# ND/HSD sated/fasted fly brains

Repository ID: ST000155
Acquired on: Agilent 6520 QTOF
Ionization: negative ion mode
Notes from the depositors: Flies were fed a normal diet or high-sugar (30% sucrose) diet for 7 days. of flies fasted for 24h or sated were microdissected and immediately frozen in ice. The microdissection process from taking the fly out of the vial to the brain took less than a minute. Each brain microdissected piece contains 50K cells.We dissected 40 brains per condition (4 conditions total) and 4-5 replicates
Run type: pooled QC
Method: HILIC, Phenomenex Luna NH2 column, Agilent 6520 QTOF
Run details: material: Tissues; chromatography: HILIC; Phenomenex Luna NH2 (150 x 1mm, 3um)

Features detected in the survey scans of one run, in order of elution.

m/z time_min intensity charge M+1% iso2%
807.992 2.44 9.3e2 - - -
337.212 2.44 8.7e2 - - -
364.221 2.45 1.5e3 - - -
171.135 2.45 1.4e3 - - -
212.076 2.45 1.1e3 - - -
316.240 2.45 9.3e2 - - -
366.234 2.45 8.5e2 - - -
333.230 2.45 8.4e2 - - -
374.233 2.45 7.7e2 - - -
121.028 2.45 7.2e2 - - -
256.236 2.47 1.1e3 - - -
253.025 2.47 1.1e3 - - -
324.226 2.47 1.0e3 - - -
380.222 2.47 9.4e2 - - -
366.228 2.47 9.4e2 - - -
691.975 2.49 2.1e3 - - -
1016.987 2.49 1.7e3 1 39 -
940.001 2.49 1.3e3 - - -
356.329 2.49 1.2e3 - - -
365.231 2.49 9.0e2 - - -
715.514 2.50 1.3e3 - - -
284.269 2.50 9.6e2 - - -
827.991 2.50 8.3e2 - - -
606.000 2.50 8.0e2 - - -
155.946 2.52 1.8e3 - - -
328.246 2.52 1.5e3 - - -
237.101 2.52 8.3e2 - - -
174.955 2.54 2.0e3 - - -
143.107 2.54 1.9e3 - - -
156.946 2.54 1.5e3 - - -
336.897 2.54 1.1e3 - - -
258.922 2.54 1.0e3 - - -
115.039 2.54 7.9e2 - - -
482.327 2.55 2.3e3 1 38 -
369.242 2.55 2.1e3 - - -
261.060 2.55 1.6e3 - - -
211.134 2.55 1.5e3 - - -
867.003 2.55 1.3e3 - - -
352.857 2.55 1.3e3 - - -
446.188 2.55 1.2e3 - - -
866.006 2.55 1.2e3 - - -
310.900 2.55 1.1e3 - - -
962.996 2.55 1.1e3 - - -
362.213 2.55 9.8e2 - - -
706.992 2.55 9.0e2 - - -
237.095 2.55 8.7e2 - - -
324.222 2.55 7.4e2 - - -
112.985 2.55 7.2e2 - - -
1008.035 2.55 7.0e2 - - -
716.524 2.57 2.3e3 - - -
1031.980 2.57 1.4e3 1 27 -
1034.990 2.57 1.3e3 - - -
372.276 2.57 1.2e3 - - -
855.977 2.57 9.6e2 - - -
129.092 2.57 8.9e2 - - -
827.984 2.57 8.7e2 - - -
208.131 2.57 8.0e2 - - -
713.496 2.57 7.4e2 - - -
409.308 2.57 7.1e2 - - -
727.994 2.59 1.9e3 1 29 -
171.137 2.59 1.7e3 - - -
1010.024 2.59 9.6e2 - - -
697.479 2.60 2.0e3 - - -
802.564 2.60 1.6e3 1 55 -
832.595 2.60 1.3e3 - - -
768.530 2.60 1.3e3 1 49 -
723.494 2.60 1.2e3 - - -
725.511 2.60 1.2e3 - - -
852.543 2.60 1.1e3 1 53 -
1042.039 2.60 1.1e3 - - -
994.029 2.60 1.1e3 - - -
826.539 2.60 1.1e3 1 57 -
782.569 2.60 1.0e3 - - -
854.555 2.60 8.5e2 - - -
780.548 2.60 8.5e2 - - -
1036.062 2.60 8.2e2 - - -
829.573 2.60 7.8e2 - - -
671.464 2.62 1.8e3 1 53 -
388.270 2.62 1.5e3 - - -
804.573 2.62 1.4e3 1 65 95
756.563 2.62 1.3e3 - - -
765.534 2.62 1.0e3 - - -
401.303 2.64 1.4e3 - - -
838.558 2.64 1.4e3 1 60 -
812.543 2.64 1.2e3 - - -
217.098 2.64 1.1e3 - - -
762.532 2.64 9.2e2 - - -
828.566 2.64 8.6e2 - - -
341.271 2.65 1.2e3 - - -
651.605 2.65 7.8e2 - - -
614.312 2.67 1.9e3 - - -
616.323 2.67 1.7e3 - - -
504.308 2.67 1.6e3 - - -
590.313 2.67 1.4e3 - - -
480.307 2.67 1.3e3 - - -
506.324 2.67 1.3e3 - - -
283.115 2.67 1.1e3 - - -
459.251 2.67 1.0e3 - - -
455.215 2.67 9.2e2 - - -
696.319 2.67 8.2e2 - - -
